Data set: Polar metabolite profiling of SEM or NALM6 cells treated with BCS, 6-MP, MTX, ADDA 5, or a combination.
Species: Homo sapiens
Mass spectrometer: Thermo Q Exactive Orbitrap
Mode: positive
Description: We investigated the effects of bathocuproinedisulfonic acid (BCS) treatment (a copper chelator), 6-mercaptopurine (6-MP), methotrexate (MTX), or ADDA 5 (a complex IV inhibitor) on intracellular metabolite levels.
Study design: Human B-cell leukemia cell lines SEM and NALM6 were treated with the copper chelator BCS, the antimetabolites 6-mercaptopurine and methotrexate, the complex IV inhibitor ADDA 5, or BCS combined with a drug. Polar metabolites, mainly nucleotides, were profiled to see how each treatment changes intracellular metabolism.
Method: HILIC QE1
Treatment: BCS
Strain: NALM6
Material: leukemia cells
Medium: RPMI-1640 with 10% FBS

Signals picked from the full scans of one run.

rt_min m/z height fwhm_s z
11.81 383.021 1.4e5 19 -
11.81 400.969 9.3e4 13 -
11.81 548.228 8.7e4 81 -
11.81 461.103 7.8e4 15 -
11.81 440.962 7.0e4 8 -
11.81 343.147 6.6e4 47 -
11.81 437.091 6.3e4 32 -
11.81 406.058 6.2e4 21 -
11.81 406.948 5.8e4 8 -
11.81 88.021 5.5e4 31 -
11.81 680.478 5.4e4 68 -
11.81 509.005 4.7e4 8 -
11.81 426.966 4.7e4 11 -
11.81 340.019 4.7e4 6 -
11.81 285.155 4.6e4 33 -
11.81 161.050 4.6e4 15 -
11.81 162.066 4.5e4 19 -
11.81 485.219 4.4e4 11 -
11.84 156.076 9.0e5 169 -
11.84 124.082 8.7e5 47 -
11.84 284.069 3.1e5 23 -
11.84 361.039 2.3e5 19 -
11.84 124.124 2.3e5 19 -
11.84 828.088 2.2e5 8 -
11.84 181.990 1.3e5 41 -
11.84 827.920 9.3e4 46 -
11.84 522.251 7.2e4 144 -
11.84 168.011 6.4e4 34 -
11.84 140.045 6.4e4 19 -
11.84 206.055 6.0e4 57 -
11.84 182.044 4.9e4 54 -
11.84 198.185 4.9e4 46 -
11.84 145.133 4.6e4 31 -
11.84 243.043 4.5e4 10 -
11.84 319.076 4.5e4 16 -
11.84 282.054 4.3e4 13 -
11.87 255.043 1.8e5 23 -
11.87 319.065 7.9e4 84 -
11.87 502.242 4.5e4 29 -
11.89 483.991 1.8e5 19 -
11.89 284.991 5.5e4 11 -
11.89 154.080 4.7e4 10 -
11.89 124.063 4.0e4 15 -
11.92 124.093 4.2e5 21 -
11.92 241.027 1.3e5 18 -
11.92 227.048 7.9e4 21 -
11.92 663.451 5.8e4 20 -
11.95 124.082 9.1e5 21 -
11.95 124.050 2.5e5 34 -
11.95 243.964 1.8e5 18 -
11.95 359.058 1.0e5 28 -
11.95 184.006 8.4e4 19 -
11.95 209.055 7.2e4 37 -
11.95 97.039 7.1e4 93 -
11.95 179.027 6.1e4 67 -
11.95 440.942 5.7e4 31 -
11.95 168.029 5.5e4 106 -
11.95 308.090 5.4e4 21 -
11.95 227.066 5.3e4 37 -
11.95 164.055 4.5e4 24 -
11.97 110.071 9.4e4 179 -
11.97 248.039 5.3e4 10 -
11.97 101.066 5.3e4 62 -
11.97 505.959 5.0e4 15 -
11.97 507.108 4.7e4 13 -
11.97 364.086 4.5e4 10 -
12.00 407.042 1.8e5 18 -
12.00 100.076 5.7e4 29 -
12.00 172.071 5.0e4 46 -
12.00 113.034 4.6e4 11 -
12.00 421.334 4.1e4 24 -
12.03 83.060 6.9e5 36 1
12.03 124.124 3.0e5 8 -
12.03 124.095 2.8e5 13 -
12.03 402.087 2.0e5 15 -
12.03 123.079 1.4e5 19 -
12.03 157.080 7.7e4 39 -
12.03 230.065 5.9e4 44 -
12.03 302.245 5.8e4 86 -
12.03 140.070 4.6e4 37 -
12.03 387.165 4.4e4 15 -
12.03 398.092 4.4e4 21 -
12.03 399.345 4.1e4 15 -
12.06 344.048 4.3e5 13 1
12.06 828.255 1.9e5 21 -
12.06 480.098 1.5e5 20 -
12.06 350.056 9.3e4 11 -
12.06 463.070 6.2e4 18 -
12.06 313.143 5.3e4 55 -
12.06 188.128 5.1e4 16 -
12.06 156.101 4.8e4 18 -
12.06 91.724 3.8e4 57 -
12.08 633.160 3.0e5 10 -
12.08 351.150 2.0e5 13 -
12.08 289.066 1.6e5 13 -
12.08 288.082 1.4e5 13 -
12.08 159.040 1.2e5 11 -
12.08 364.145 9.4e4 18 -
12.08 245.077 8.5e4 18 -
12.08 828.588 7.5e4 13 -
